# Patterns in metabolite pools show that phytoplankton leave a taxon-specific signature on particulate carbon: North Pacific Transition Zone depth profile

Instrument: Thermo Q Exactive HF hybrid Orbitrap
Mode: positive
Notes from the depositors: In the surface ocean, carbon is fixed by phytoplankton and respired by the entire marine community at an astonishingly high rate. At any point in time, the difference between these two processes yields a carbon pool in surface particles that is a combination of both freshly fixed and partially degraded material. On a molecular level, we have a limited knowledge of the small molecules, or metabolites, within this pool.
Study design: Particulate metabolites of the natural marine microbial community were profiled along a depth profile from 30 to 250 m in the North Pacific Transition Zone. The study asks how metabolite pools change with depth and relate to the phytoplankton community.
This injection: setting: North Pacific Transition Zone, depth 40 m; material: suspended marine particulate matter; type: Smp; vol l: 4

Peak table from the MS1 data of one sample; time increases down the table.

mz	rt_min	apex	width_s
290.106	3.30	7.1e4	25
107.050	3.30	4.9e4	9
152.057	3.34	2.4e5	18
150.078	3.34	7.1e4	18
220.083	3.34	4.2e4	16
193.144	3.36	4.1e4	126
174.149	3.39	5.4e4	26
198.080	3.40	1.4e5	11
240.123	3.40	6.3e4	68
118.062	3.40	4.9e4	13
284.149	3.42	2.3e5	28
656.755	3.43	5.0e4	95
384.186	3.43	4.3e4	53
313.044	3.43	4.0e4	24
210.099	3.45	1.4e5	19
225.087	3.45	1.1e5	17
115.051	3.45	4.8e4	56
345.214	3.45	4.2e4	37
193.134	3.46	1.5e5	241
330.203	3.52	4.6e4	33
414.227	3.54	6.5e4	25
141.066	3.56	8.8e4	29
180.088	3.57	8.8e4	17
463.197	3.59	1.5e5	20
98.061	3.59	9.8e4	42
151.062	3.59	5.9e4	19
158.081	3.59	4.7e4	138
249.185	3.59	3.9e4	42
116.071	3.60	3.1e5	21
173.100	3.60	8.9e4	14
267.134	3.60	7.5e4	30
304.187	3.60	6.9e4	23
137.082	3.62	7.2e4	11
172.097	3.62	4.5e4	75
165.077	3.62	4.4e4	27
223.108	3.62	4.4e4	18
388.197	3.63	4.2e4	88
251.991	3.65	9.6e4	169
263.139	3.65	9.1e4	34
246.037	3.66	1.6e5	22
75.056	3.66	1.2e5	16
246.170	3.66	7.9e4	48
115.051	3.69	4.5e4	104
170.100	3.71	2.6e5	26
168.066	3.71	1.9e5	8
125.079	3.71	1.6e5	8
150.055	3.71	1.6e5	8
97.084	3.71	1.2e5	8
170.078	3.71	5.4e4	9
189.095	3.71	4.7e4	5
152.068	3.71	4.3e4	5
444.238	3.71	3.9e4	21
281.150	3.72	1.6e5	20
154.080	3.74	3.5e5	6
143.082	3.74	2.2e5	388
181.097	3.74	7.5e4	50
366.211	3.74	4.1e4	85
233.150	3.75	2.5e5	36
230.158	3.75	4.6e4	23
228.100	3.80	9.7e4	8
134.081	3.80	5.3e4	14
93.045	3.81	7.8e4	31
286.176	3.81	7.4e4	73
315.301	3.83	1.5e5	17
244.264	3.83	4.4e4	65
206.067	3.86	8.4e4	20
195.081	3.88	1.8e5	35
283.283	3.88	6.8e4	145
143.118	3.89	7.0e4	6
150.078	3.92	1.3e5	17
137.046	3.92	5.3e4	16
551.709	3.92	4.0e4	58
181.127	3.94	2.5e5	14
257.165	3.94	2.2e5	16
164.101	3.94	8.2e4	15
400.212	3.94	4.3e4	42
461.139	3.94	3.9e4	13
340.123	3.95	4.6e4	53
190.050	3.98	4.2e4	150
296.160	4.00	1.2e5	11
188.128	4.00	9.5e4	37
208.108	4.00	5.0e4	77
302.139	4.03	4.1e4	49
117.103	4.04	6.6e4	13
124.112	4.04	5.8e4	81
170.118	4.06	1.5e5	21
142.123	4.06	7.4e4	44
97.065	4.06	4.0e4	116
354.051	4.12	4.1e4	60
108.056	4.14	4.1e4	58
365.207	4.15	1.6e5	164
85.040	4.15	7.9e4	27
221.096	4.17	1.0e5	39
189.123	4.21	3.2e5	59
292.014	4.21	3.2e5	225
115.087	4.21	2.0e5	13
222.099	4.21	1.0e5	28
616.223	4.24	4.3e4	23
214.127	4.29	3.9e4	23
383.153	4.30	3.3e5	26
